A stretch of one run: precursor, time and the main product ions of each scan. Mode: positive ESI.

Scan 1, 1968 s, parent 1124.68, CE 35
strong (>30%): 1065.70 1066.62
medium (5-30%): 994.65 995.72 1105.69 1106.66
weak (<5%): 1037.64 1038.71 1095.63 1096.80

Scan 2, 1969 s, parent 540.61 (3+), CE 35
strong (>30%): 281.50 395.50 441.27 459.23 490.17 512.44 522.11 523.05 625.18
medium (5-30%): 429.24

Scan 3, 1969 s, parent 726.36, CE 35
strong (>30%): 608.45 609.45 627.49 706.87
medium (5-30%): 594.03 612.05 614.34 681.26 682.48 708.36

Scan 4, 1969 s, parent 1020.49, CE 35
strong (>30%): 858.35
medium (5-30%): 362.20 693.36 711.29 729.29 840.31 891.21 1002.36
weak (<5%): 334.07 783.43

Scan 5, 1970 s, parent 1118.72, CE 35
strong (>30%): 793.47 794.30 956.28
medium (5-30%): 575.28 705.16 815.70 884.34 954.80 1091.00 1100.56

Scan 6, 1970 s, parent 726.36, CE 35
strong (>30%): 608.41 609.51 613.50 614.27 627.30 628.40 635.16 679.43 708.41
medium (5-30%): 390.66

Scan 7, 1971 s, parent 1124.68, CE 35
strong (>30%): 1065.67 1066.66
medium (5-30%): 994.62 995.65 1105.65 1106.66
weak (<5%): 1037.71 1038.73 1095.67 1096.71

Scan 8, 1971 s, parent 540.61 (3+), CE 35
strong (>30%): 483.38 488.40 522.26 736.32
medium (5-30%): 309.90 312.35 443.99 472.10 485.15 872.60

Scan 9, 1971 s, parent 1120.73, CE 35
strong (>30%): 563.44 796.47 802.95 964.84 973.54 989.94 1007.60 1010.62 1084.82 1093.79

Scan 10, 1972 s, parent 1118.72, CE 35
strong (>30%): 793.77 794.48 956.34
medium (5-30%): 671.59 704.44 705.33 792.34 955.39 1064.49 1082.44

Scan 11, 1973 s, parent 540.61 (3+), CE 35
strong (>30%): 331.18 341.27 419.70 480.01 497.65 522.33 523.38 680.59 735.41 736.48

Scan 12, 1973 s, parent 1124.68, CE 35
strong (>30%): 1065.68 1066.64
medium (5-30%): 994.59 995.58 1105.70 1106.64
weak (<5%): 1037.64 1038.76 1095.53 1096.61

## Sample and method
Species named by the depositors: Brassica oleracea var. capitata
Instrument: LTQ-FT (Thermo Fisher Scientific)
Run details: tissue: leaf; treatment: 0t compost; cultivar: YR Seisyun
Study: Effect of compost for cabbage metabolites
